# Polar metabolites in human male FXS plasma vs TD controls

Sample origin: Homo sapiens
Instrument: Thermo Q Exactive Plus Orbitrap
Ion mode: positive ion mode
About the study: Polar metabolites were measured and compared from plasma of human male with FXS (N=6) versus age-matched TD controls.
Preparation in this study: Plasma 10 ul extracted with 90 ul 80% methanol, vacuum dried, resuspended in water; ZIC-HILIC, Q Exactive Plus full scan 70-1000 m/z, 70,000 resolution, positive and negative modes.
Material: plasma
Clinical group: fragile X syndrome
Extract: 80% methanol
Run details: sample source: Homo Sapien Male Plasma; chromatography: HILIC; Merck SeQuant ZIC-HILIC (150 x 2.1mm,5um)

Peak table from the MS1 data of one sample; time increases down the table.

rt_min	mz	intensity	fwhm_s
5.48	122.071	1.6e5	127
5.48	216.084	1.3e5	10
5.48	333.168	7.8e4	10
5.50	204.107	2.4e5	7
5.50	185.092	1.9e5	9
5.50	204.101	1.8e5	9
5.50	184.108	1.5e5	34
5.50	182.165	1.4e5	96
5.50	77.073	1.1e5	13
5.50	237.196	8.4e4	10
5.52	158.129	4.1e5	97
5.52	130.092	3.3e5	9
5.52	130.081	3.1e5	6
5.52	152.147	1.8e5	11
5.52	143.118	1.2e5	13
5.55	130.123	4.2e5	57
5.55	261.087	3.6e5	18
5.55	174.014	1.5e5	11
5.55	167.081	1.4e5	16
5.55	151.086	1.3e5	11
5.55	192.138	1.0e5	14
5.57	198.087	3.5e5	13
5.57	277.061	2.2e5	17
5.57	155.045	2.1e5	21
5.57	277.199	1.3e5	70
5.57	87.094	1.3e5	11
5.57	198.079	1.1e5	10
5.57	188.092	8.4e4	16
5.59	132.107	2.3e5	11
5.59	134.106	1.6e5	16
5.59	291.069	1.5e5	20
5.59	208.133	9.9e4	13
5.59	365.206	9.6e4	7
5.62	118.073	4.6e5	17
5.62	70.066	3.9e5	24
5.62	299.136	2.2e5	16
5.62	210.079	2.0e5	30
5.62	283.163	1.9e5	17
5.62	204.029	1.5e5	13
5.62	786.599	1.5e5	10
5.62	174.112	1.2e5	41
5.64	118.078	3.6e5	9
5.64	205.120	3.2e5	7
5.64	223.165	3.0e5	14
5.64	130.050	2.3e5	26
5.64	124.076	1.9e5	16
5.64	136.087	1.5e5	10
5.64	236.072	1.4e5	48
5.64	194.092	1.3e5	14
5.64	177.134	1.1e5	17
5.64	213.094	1.0e5	31
5.67	123.092	2.0e5	87
5.67	88.022	2.0e5	54
5.67	261.180	1.9e5	18
5.67	165.113	1.7e5	68
5.67	279.093	1.4e5	107
5.67	204.096	1.4e5	13
5.67	200.058	1.1e5	17
5.69	175.071	4.6e5	16
5.69	221.186	2.7e5	20
5.69	295.201	1.8e5	16
5.69	176.139	1.6e5	18
5.69	105.104	1.3e5	11
5.69	138.066	1.3e5	90
5.69	132.093	1.3e5	13
5.69	112.076	8.9e4	74
5.71	247.092	2.2e5	17
5.71	174.127	2.0e5	58
5.71	372.318	1.9e5	39
5.71	321.201	1.2e5	13
5.74	109.063	2.1e5	13
5.74	288.191	2.0e5	17
5.74	163.098	1.4e5	61
5.74	154.072	1.2e5	23
5.74	243.053	1.1e5	14
5.76	118.127	3.9e5	13
5.76	179.063	1.7e5	101
5.76	189.067	1.1e5	13
5.76	194.022	9.7e4	16
5.78	118.095	4.9e5	10
5.78	102.055	3.7e5	17
5.78	126.074	2.0e5	81
5.78	87.027	1.3e5	11
5.81	170.060	2.5e5	16
5.81	118.068	1.8e5	18
5.81	283.074	1.2e5	13
5.81	206.094	1.2e5	13
5.83	125.082	1.5e5	117
5.83	143.073	1.4e5	10
5.83	168.149	1.2e5	37
5.83	156.149	1.1e5	41
5.83	160.076	1.0e5	16
5.83	284.070	9.7e4	9
5.83	460.148	9.7e4	14
5.83	154.053	9.6e4	44
5.86	174.124	3.4e5	16
5.86	158.040	2.3e5	21
5.86	84.045	1.5e5	38
5.86	270.217	1.2e5	21
5.86	249.102	1.0e5	19
